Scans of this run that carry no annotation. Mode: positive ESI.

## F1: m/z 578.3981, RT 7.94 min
98.9878 53
104.1019 316
124.9916 82
156.1330 71
167.1807 51
170.9958 48
173.0084 52
184.0663 999
185.0701 132
258.1004 93
262.0681 51
271.9755 55
301.1295 72
337.2339 50
395.3357 239
396.3391 60
478.3128 55
479.3046 60
489.2546 49
504.3239 56
560.3839 98
578.3956 311

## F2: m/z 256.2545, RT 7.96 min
89.0751 105
102.0878 116
116.1045 111
117.9584 86
128.9474 77
131.0438 86
133.9704 89
141.9728 166
143.0818 77
149.1243 82
153.0630 80
158.9759 86
160.9783 112
161.9659 100
171.1101 99
172.1648 90
175.1063 86
199.1393 88
214.2110 90
233.8902 92
248.9710 85
256.2534 999

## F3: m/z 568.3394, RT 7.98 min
98.9782 139
151.1434 69
155.0033 234
173.0145 370
184.0658 89
185.9539 63
186.0082 66
214.0365 68
260.0410 100
264.8230 66
280.0185 65
328.0833 66
340.0431 63
341.1702 70
342.1740 63
346.2401 68
383.3372 999
384.3405 316
396.3312 283
479.3159 67
483.0062 65
505.3406 86

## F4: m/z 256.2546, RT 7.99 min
98.9596 62
99.0782 75
101.9620 65
102.0870 119
109.0958 70
114.0869 125
116.1019 71
117.1046 74
129.9699 105
130.1151 81
132.9647 65
132.9899 67
136.9447 70
141.9690 106
142.0922 70
143.0749 84
158.1487 74
158.9779 105
163.1421 68
203.1428 66
211.0577 65
256.2549 999

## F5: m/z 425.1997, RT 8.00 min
95.0791 152
119.0811 145
137.0923 185
155.0047 143
173.0217 148
173.9904 163
184.0683 215
204.9828 152
208.0919 148
212.0314 145
220.0253 165
240.0636 148
281.1223 384
283.0874 154
314.1675 154
343.1829 369
364.8979 145
365.1774 268
366.1833 346
377.9879 145
399.1687 143
425.2012 999

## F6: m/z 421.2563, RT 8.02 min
95.0815 107
98.9790 229
133.1021 110
136.9339 107
155.0036 999
163.0047 136
175.9148 110
183.0407 109
184.0681 247
185.0101 100
195.0614 174
199.0113 143
228.9294 100
231.1332 101
268.1686 103
321.2019 176
331.2050 190
336.1718 113
339.2112 304
357.2150 117
377.2583 104
419.2402 143

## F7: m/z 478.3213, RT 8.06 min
112.9967 215
113.0190 124
169.0219 275
176.0180 122
191.1871 126
201.0210 178
251.0426 999
252.0452 324
307.1057 699
308.1065 167
309.3080 124
311.1216 136
323.1961 127
339.2839 209
341.2992 288
343.2527 135
363.1670 660
364.1664 373
367.3107 480
420.2322 156
424.1041 136
475.3301 155

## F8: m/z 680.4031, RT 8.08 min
109.0986 145
110.1016 55
119.0842 58
155.1039 154
184.0695 700
185.0769 59
199.1461 79
229.1411 84
242.1348 224
267.2638 95
268.2716 58
279.1200 48
341.3004 88
353.2602 177
354.2602 48
355.3535 53
396.1437 58
495.3963 999
496.3984 345
497.4031 97
504.3409 138
662.3902 49

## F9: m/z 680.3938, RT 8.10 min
95.0840 49
109.0966 127
137.1267 38
155.0051 91
155.1016 144
184.0678 525
185.0722 67
186.0701 45
196.1268 52
229.1382 79
242.1347 37
267.2588 65
341.2926 102
351.2715 36
353.2566 388
354.2912 51
495.3892 999
496.3926 358
497.3972 38
543.3874 54
677.4045 40
678.4576 46

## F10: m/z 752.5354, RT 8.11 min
97.0591 134
121.0957 131
146.9752 137
147.1119 166
157.0990 116
179.1792 106
184.0668 542
203.1725 247
222.0806 127
294.3058 145
330.2694 125
361.2625 999
361.3243 109
362.2668 309
363.1554 124
389.2943 246
392.2818 392
466.3156 135
504.3327 135
573.4807 112
611.5311 150
613.5265 125

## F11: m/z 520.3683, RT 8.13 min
95.0829 61
98.9864 46
104.1049 82
106.9762 49
136.9346 47
155.0053 63
184.0724 333
307.1019 42
314.2092 47
345.8669 44
348.3561 999
348.4136 84
349.3623 226
350.3659 67
352.3451 53
363.1669 49
366.3680 350
367.3730 114
383.3429 99
446.3336 127
502.3576 116
520.3724 170

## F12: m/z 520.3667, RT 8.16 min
119.1026 67
155.0088 130
184.0698 350
217.1196 74
251.0420 104
252.0497 66
260.1184 63
309.8225 78
313.2152 74
327.0424 62
348.3547 999
349.3594 289
363.1617 136
366.3656 218
367.3731 83
439.1405 77
445.2726 62
446.3304 96
452.2163 62
478.3207 63
502.3576 200
520.3697 131

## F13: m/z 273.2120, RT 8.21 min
95.0810 192
97.0587 294
104.0643 126
111.0736 199
117.0667 114
120.0898 118
121.0966 211
123.0717 133
131.0760 119
137.0878 220
144.0883 116
145.0990 161
149.0907 176
149.1270 152
150.0947 216
162.0981 256
163.1422 133
172.0844 119
175.1400 119
200.1537 118
201.1307 137
273.2131 999

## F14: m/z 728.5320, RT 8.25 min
95.0836 80
109.0978 100
133.0975 83
139.1057 117
184.0344 86
184.0658 999
185.0678 88
293.2877 80
305.2296 79
306.2654 87
308.2870 93
337.2598 338
338.2645 80
339.2751 625
340.2810 181
341.2863 80
390.2652 200
478.3191 87
543.4677 86
587.5156 81
588.5280 92
591.5103 168

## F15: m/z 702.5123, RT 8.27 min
123.1158 66
124.9931 54
137.1260 54
155.0034 52
184.0646 999
185.0681 120
266.2747 136
279.2580 82
282.2713 56
311.2443 60
313.2616 358
339.2733 430
340.2763 233
364.2410 122
374.2914 62
378.3171 85
392.2730 45
439.3233 48
504.3211 53
562.4984 53
563.5153 61
700.4271 79

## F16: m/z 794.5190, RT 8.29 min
131.0768 77
145.0943 122
154.9982 75
179.1337 81
184.0647 999
185.0690 114
195.1270 117
268.2646 75
277.2043 138
341.2908 77
351.2383 147
431.1960 97
526.0372 75
535.4112 492
536.4151 298
599.4779 78
617.4846 319
618.4858 168
635.4967 240
636.5000 113
653.5157 95
655.5335 211

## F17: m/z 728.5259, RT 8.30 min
151.1054 99
184.0638 971
185.0679 74
247.2307 71
265.2385 71
292.2895 91
307.2849 97
308.2837 79
313.2581 78
337.2580 319
338.2623 124
339.1591 76
339.2729 999
340.2778 115
341.3606 70
379.2624 70
390.2576 78
464.2901 91
504.3209 68
543.3683 64
577.5062 71
591.5042 98

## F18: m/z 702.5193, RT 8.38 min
121.0961 88
133.0978 44
146.9769 68
155.0049 56
184.0664 999
184.1117 47
185.0714 77
279.2604 61
313.2622 150
314.2650 83
339.2760 408
340.2125 47
340.2822 146
364.2427 60
390.2623 56
504.3325 47
517.3665 238
518.3732 69
561.5048 75
563.5236 85
641.3547 104
700.4291 53

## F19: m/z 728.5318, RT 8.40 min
109.0950 155
149.1291 148
151.1409 127
167.1394 154
184.0660 693
185.0696 150
247.2286 173
265.2451 178
277.2014 111
321.1982 104
337.2593 518
338.2688 128
339.2132 114
339.2759 999
340.2789 390
341.2969 139
390.2621 169
464.2993 117
504.3189 137
587.5187 279
591.5160 224
713.4185 110

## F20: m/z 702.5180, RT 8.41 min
137.1252 36
146.9739 54
184.0667 999
184.0986 58
185.0677 55
186.0741 43
265.2394 46
266.2751 52
279.2566 56
313.2600 213
339.2768 533
340.2780 59
351.2448 75
364.2459 52
373.2137 39
478.3091 41
517.3665 212
518.3669 66
561.5042 43
564.5239 42
641.3536 173
700.4224 159

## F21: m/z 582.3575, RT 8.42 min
98.9801 53
106.0447 66
133.0566 30
155.0041 207
173.0152 193
174.0168 26
179.1703 31
180.1020 30
184.0645 47
196.0281 31
242.0313 34
260.0414 41
342.3299 26
393.0687 32
397.3545 999
397.4211 39
398.3571 329
399.3600 43
410.3515 120
411.3568 55
477.3163 45
525.1624 26

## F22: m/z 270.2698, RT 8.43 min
89.8688 38
95.0908 33
102.0853 65
116.0989 70
117.0939 36
118.9650 50
130.1151 56
135.1120 63
138.1185 35
139.9749 36
144.1351 36
148.9694 55
149.9779 39
154.9901 33
157.9814 37
159.1110 54
163.9863 35
213.1162 34
215.2223 40
218.0397 41
252.2593 75
270.2700 999

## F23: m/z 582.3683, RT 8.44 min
98.9819 62
106.0465 28
109.0993 36
111.1134 21
155.0072 187
173.0181 105
260.0490 27
323.3275 51
397.3625 999
398.3646 249
399.3659 33
410.3563 130
411.3589 56
477.3270 50

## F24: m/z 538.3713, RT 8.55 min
98.9799 70
124.0147 32
155.0062 84
162.8689 33
165.1550 43
173.0154 56
184.0654 52
215.0250 34
216.0523 45
255.1236 32
264.2655 41
314.2080 36
323.3239 38
366.3629 152
367.3701 58
386.9817 35
391.4248 33
397.3557 999
398.3574 225
398.4195 39
399.3609 96
477.3226 47

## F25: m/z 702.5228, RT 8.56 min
57.0674 68
97.0983 55
124.9985 82
146.9871 79
151.1445 55
175.1444 94
184.0672 999
279.2623 91
311.2510 69
313.1905 77
313.2672 340
314.2665 78
339.2787 788
340.2842 288
364.2508 80
373.2019 154
505.3395 61
517.3687 119
561.4990 84
563.5222 88
564.5296 69
641.3573 79

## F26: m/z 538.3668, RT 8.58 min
98.9795 23
111.1118 27
155.0034 77
173.0139 22
198.0459 22
216.0532 56
313.1865 21
366.3592 107
367.3631 65
397.3513 999
398.3549 380
399.3600 34
477.3170 26
485.2321 24

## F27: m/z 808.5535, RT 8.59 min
124.9946 22
146.9756 448
184.0659 999
185.0696 45
265.2417 23
603.5093 162
604.5159 52
623.4741 20
625.4935 293
626.4957 110
627.4376 32
627.5007 29
749.4814 254
750.4852 113
751.4872 29
806.5330 23
808.5529 421

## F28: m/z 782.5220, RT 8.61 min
146.9727 249
184.0623 999
577.4837 77
578.4899 35
599.4659 148
600.4677 57
723.4512 125
724.4528 53
782.5201 176

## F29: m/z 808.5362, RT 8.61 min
95.0792 26
124.9916 35
146.9725 724
184.0621 999
185.0643 52
265.2379 32
465.2099 22
467.2241 31
504.3184 23
603.4991 212
604.5027 84
605.5050 24
625.4794 496
626.4830 215
627.4206 21
627.4845 51
749.4653 382
750.4673 180
751.4047 25
751.4696 38
806.5147 36
808.5352 569

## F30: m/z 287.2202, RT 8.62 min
105.0623 901
106.0635 179
117.0609 437
119.0785 225
121.0930 138
128.0518 185
129.0609 427
131.0771 999
132.0809 273
133.0925 139
143.0759 449
144.0788 152
145.0932 213
157.0903 478
158.0951 166
161.0869 191
171.1045 242
173.1246 151
203.1667 238
269.2098 215
270.2137 205
287.2209 543

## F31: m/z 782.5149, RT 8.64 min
146.9711 288
184.0606 999
577.4786 68
578.4836 29
599.4595 122
600.4637 45
723.4439 110
724.4470 46
782.5150 130

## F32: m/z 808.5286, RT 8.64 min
146.9711 889
147.9745 30
184.0604 999
185.0637 68
265.2327 35
467.2212 47
504.3110 26
526.2881 20
603.4922 168
604.4979 83
605.4999 22
625.4738 481
626.4767 223
627.4809 56
749.4573 450
750.4611 214
751.4651 50
806.5018 29
808.5288 537

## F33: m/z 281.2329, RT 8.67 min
91.0483 319
95.0794 518
105.0629 936
107.0778 733
109.0957 913
119.0780 865
121.0933 373
123.1108 378
133.0936 707
135.1071 305
147.1089 892
149.0155 738
149.1237 483
150.0165 332
151.1058 341
161.1229 999
163.1358 378
165.1195 422
175.1386 614
179.1320 280
245.2135 728
263.2197 431

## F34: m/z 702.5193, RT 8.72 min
97.0971 124
129.0675 71
153.1233 69
163.1406 103
184.0665 739
257.2351 71
273.1499 77
279.2619 114
285.9489 85
313.2644 546
314.2617 160
339.2776 999
340.2794 118
364.2507 212
376.3001 118
478.3051 101
561.5103 185
562.5086 114
563.5207 196
564.5287 76
576.3339 70
700.4316 75

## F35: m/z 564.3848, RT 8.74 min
134.0655 62
135.1118 94
139.1470 71
173.0159 69
184.0692 78
205.1876 68
216.0503 94
284.1330 64
316.0141 60
321.1906 97
331.3211 67
340.2099 87
350.3300 60
392.3789 102
393.3824 161
423.0314 60
423.3684 999
423.4465 63
424.3737 383
504.3335 90
525.2261 108
564.3881 67

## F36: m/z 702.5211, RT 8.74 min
98.0544 76
135.1116 160
153.0097 75
155.0103 126
184.0678 999
222.0854 71
233.1485 73
279.2599 75
292.2944 70
308.2893 98
311.2477 112
313.2621 371
314.2683 163
339.2035 99
339.2799 716
340.2831 327
364.2520 132
365.2501 138
390.2711 94
561.5082 206
563.5161 152
672.7911 97

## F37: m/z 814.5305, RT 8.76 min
184.0677 999
185.0694 143
186.0712 67
289.2479 22
341.2952 46
505.3340 21
627.5128 35
628.5152 23
629.4556 83
629.5335 109
630.5331 60
631.5395 34
673.4829 32
674.4857 21
753.4426 28
754.4467 26
810.5770 29
811.5789 26
812.5280 29
814.5308 49

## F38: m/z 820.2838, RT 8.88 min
121.0985 98
135.1098 61
138.0475 231
144.0610 65
163.0587 77
168.0613 69
184.0667 999
185.0703 84
186.0674 105
204.0792 576
206.0854 64
303.2128 60
313.2622 74
317.1961 93
341.2875 141
366.1310 57
559.4193 129
561.4286 72
603.5092 79
631.5480 60
639.4724 57
641.4996 64

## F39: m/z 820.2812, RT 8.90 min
128.0598 69
138.0486 161
145.0474 86
155.0038 67
168.0578 135
184.0668 999
185.0733 93
186.0706 145
186.0954 88
204.0792 678
205.0835 73
299.1880 65
301.2044 80
303.2294 75
313.2604 67
339.2739 82
341.2934 104
342.2937 65
559.4122 84
639.4792 63
641.4983 83
682.4143 60

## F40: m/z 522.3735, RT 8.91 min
97.0977 56
104.1028 61
105.1071 58
110.1031 60
142.0164 67
155.0042 173
184.0669 264
185.0700 61
243.0077 58
255.0555 58
266.0540 58
341.2895 64
350.3668 999
351.3693 295
368.3779 229
369.3839 73
448.3346 106
449.3419 104
478.3351 58
504.3619 183
505.3629 61
522.3768 247

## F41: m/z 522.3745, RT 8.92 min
98.9776 84
109.0956 40
123.1083 45
155.0062 228
157.0162 40
160.9839 44
184.0663 180
310.2064 40
313.1261 52
313.2633 40
339.2713 69
350.3664 999
351.3690 203
352.3719 76
368.3775 330
369.3793 177
381.0789 41
448.3410 52
479.3164 42
504.3641 55
520.3904 41
522.3733 353

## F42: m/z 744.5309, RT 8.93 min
95.0839 57
109.0956 100
111.1130 54
121.0928 53
122.1046 48
135.1148 66
137.1274 52
184.0672 757
185.0684 49
245.2199 59
247.2361 109
265.2462 169
306.2713 88
308.2852 121
337.2593 63
338.8467 50
339.2775 63
601.4968 82
602.5037 80
603.5147 999
604.5175 497
605.5253 132

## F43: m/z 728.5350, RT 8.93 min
109.0948 90
133.0952 95
135.1098 153
161.1227 85
184.0667 875
185.0683 68
191.1743 78
247.2309 114
265.2418 128
292.2904 96
307.2886 92
337.2621 566
337.3235 69
338.2697 117
339.2792 999
340.2819 304
341.2806 127
389.8794 71
390.2616 235
392.2771 119
587.5232 134
591.5150 100

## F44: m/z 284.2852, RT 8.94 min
91.0520 84
102.0827 66
110.0866 75
115.0296 80
116.1014 110
119.0861 80
130.1220 66
133.0980 79
142.1565 69
144.9741 76
145.1369 93
160.1124 72
172.9645 82
185.0557 77
189.0822 67
195.8771 73
229.1889 75
240.2643 75
248.8875 67
251.1239 69
265.1151 70
284.2877 999

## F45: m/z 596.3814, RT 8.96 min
95.0828 108
98.9800 227
106.0476 190
133.8950 101
149.1298 105
151.1466 105
155.0054 215
163.0158 97
173.0184 347
184.0722 154
199.0032 101
266.0689 108
273.1055 124
349.2201 99
411.3752 999
411.4724 113
411.8936 110
412.3835 339
420.3194 108
424.3721 181
425.3692 98
504.3335 117

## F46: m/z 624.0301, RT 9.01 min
393.9684 34
413.9739 21
455.9847 25
475.9914 35
477.9850 59
540.0026 155
541.0055 29
558.0135 47
622.0269 999
624.0313 37

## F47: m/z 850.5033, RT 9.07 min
124.9972 40
138.0509 38
146.9784 44
184.0686 999
185.0728 83
186.0723 44
204.0810 64
295.1896 46
313.1960 44
331.2086 39
504.3301 28
667.4392 353
668.4428 162
669.4545 233
670.4553 92
789.4161 36
791.4315 287
792.4330 145
793.4434 138
794.4467 57
848.5387 32
850.5003 229

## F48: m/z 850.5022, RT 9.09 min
124.9958 42
138.0501 55
146.9781 42
168.0613 40
184.0691 999
185.0714 64
186.0713 80
204.0824 100
313.1988 72
331.2043 82
551.4236 38
556.5112 36
667.4391 197
668.4429 87
669.4530 295
670.4569 97
791.4280 94
792.4318 72
793.4445 180
794.4473 104
848.5437 43
850.5008 67

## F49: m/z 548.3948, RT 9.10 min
107.0821 122
119.0824 250
135.0804 109
163.0123 87
184.0691 112
185.0088 82
263.1205 88
313.1977 98
331.2098 112
335.1606 100
337.1809 104
376.3852 999
377.3903 357
394.3964 225
411.3730 152
444.2515 91
478.3198 102
493.9944 103
504.3298 151
507.3384 83
530.3837 102
548.3970 165

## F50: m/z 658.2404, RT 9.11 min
111.1140 55
126.0495 87
138.0509 371
144.0587 128
162.0767 57
168.0611 277
184.0675 104
186.0735 311
187.0711 57
204.0821 999
205.0827 139
295.2246 57
313.1927 109
339.2150 65
340.2203 68
398.7603 59
400.2539 57
404.2126 57
478.3182 105
504.3375 93
512.1841 60
571.3204 57

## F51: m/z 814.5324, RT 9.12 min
124.9971 31
146.9774 45
184.0687 999
185.0721 90
186.0753 20
629.4602 176
629.5353 63
630.4638 89
630.5419 41
631.4672 26
753.4493 144
754.4566 69
755.4567 38
810.5776 27
811.5778 29
812.5240 116
814.5314 28

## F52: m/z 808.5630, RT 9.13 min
124.9951 24
146.9773 349
184.0682 999
185.0719 52
495.3923 23
603.5173 98
604.5268 39
625.4994 199
626.5023 98
627.5040 27
629.4548 62
749.4921 149
750.4952 72
751.4958 23
753.4494 39
808.5616 259

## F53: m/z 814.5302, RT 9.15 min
146.9771 33
184.0679 999
185.0701 84
629.4585 136
629.5344 48
630.4590 75
630.5326 35
753.4470 138
754.4509 64
810.5708 22
811.5871 21
812.5220 96

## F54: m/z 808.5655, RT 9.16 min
146.9779 398
184.0688 999
185.0723 56
467.2402 30
504.3377 20
603.5202 125
604.5251 54
625.5021 282
626.5056 84
627.5096 24
629.4630 97
749.4929 225
750.4969 85
751.4951 20
753.4508 82
808.5652 226

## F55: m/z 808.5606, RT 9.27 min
124.9946 24
146.9774 182
184.0681 999
185.0715 77
603.5173 42
625.4987 88
626.5025 44
629.4604 48
749.4893 75
750.4900 39
753.4475 45
806.5314 34
808.5612 122

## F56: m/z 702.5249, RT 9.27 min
100.0369 91
111.1104 97
121.0938 112
125.0952 105
135.1182 101
153.0864 98
155.0058 98
184.0677 950
185.0716 111
219.2040 125
257.2397 102
280.2575 128
313.2634 600
314.2675 162
339.2804 999
341.3117 96
364.2468 151
364.9269 101
390.2633 119
563.5272 324
564.5411 119
602.2968 127

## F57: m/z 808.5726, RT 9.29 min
124.9956 22
146.9792 196
184.0708 999
185.0737 68
603.5254 69
604.5282 31
625.5085 132
626.5129 56
629.4665 22
749.5012 94
750.5052 37
753.4588 25
808.5751 143

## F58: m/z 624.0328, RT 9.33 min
331.9522 20
393.9694 36
413.9731 29
415.9710 31
455.9848 22
475.9924 34
477.9879 59
540.0056 125
541.0082 25
558.0148 39
622.0284 999
624.0339 30

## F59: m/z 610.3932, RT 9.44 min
97.0247 40
98.9814 110
123.1133 83
139.1126 47
155.0066 252
173.0187 170
184.0674 48
186.0138 41
196.0320 44
211.1994 44
242.0361 46
260.0497 86
301.1245 44
331.3188 47
356.9688 41
425.3891 999
426.3909 461
427.3939 49
438.3845 183
439.3842 74
487.3617 41
505.3546 79

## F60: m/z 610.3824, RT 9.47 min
98.9791 68
106.0451 79
140.0655 32
153.1655 39
155.0030 209
164.0716 32
167.9929 40
173.0119 137
184.0645 75
201.0390 33
248.1646 34
301.1193 39
332.0866 35
332.2714 49
351.3439 63
392.3654 46
425.3810 999
426.3857 297
427.3845 61
438.3789 115
439.3803 33
505.3445 42

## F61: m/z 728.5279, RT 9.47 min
109.0957 60
137.1248 122
153.1212 64
184.0664 327
263.2301 97
265.2468 77
295.3040 64
306.2725 67
307.2896 66
308.2771 67
309.2815 66
337.2593 582
338.2604 123
339.2010 57
339.2743 999
340.2773 260
390.2574 185
391.2647 104
392.2759 116
587.5109 230
588.5084 66
591.5090 251

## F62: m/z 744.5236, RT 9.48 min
95.0777 36
109.0924 45
111.1081 50
135.1135 53
149.1254 55
184.0655 663
185.0733 56
246.2207 49
247.2354 35
263.2252 74
265.2431 91
267.2592 41
306.2686 39
308.2789 71
339.2776 135
341.2887 39
601.4993 53
602.4977 36
603.5091 999
604.5107 343
605.4565 56
605.5157 111

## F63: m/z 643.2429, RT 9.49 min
104.1003 55
119.0765 48
121.0186 38
184.0607 107
184.9986 39
205.9911 42
220.0510 38
228.0453 40
258.1744 44
264.2454 37
282.0894 47
291.1312 48
371.2086 45
376.1380 51
377.7357 51
404.0868 39
438.2563 42
455.3264 37
487.0965 37
505.3385 38
568.4091 43
643.2426 999

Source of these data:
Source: Homo sapiens
Mass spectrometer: maXis
Sample: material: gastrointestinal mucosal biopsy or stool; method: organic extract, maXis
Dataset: Human dataset
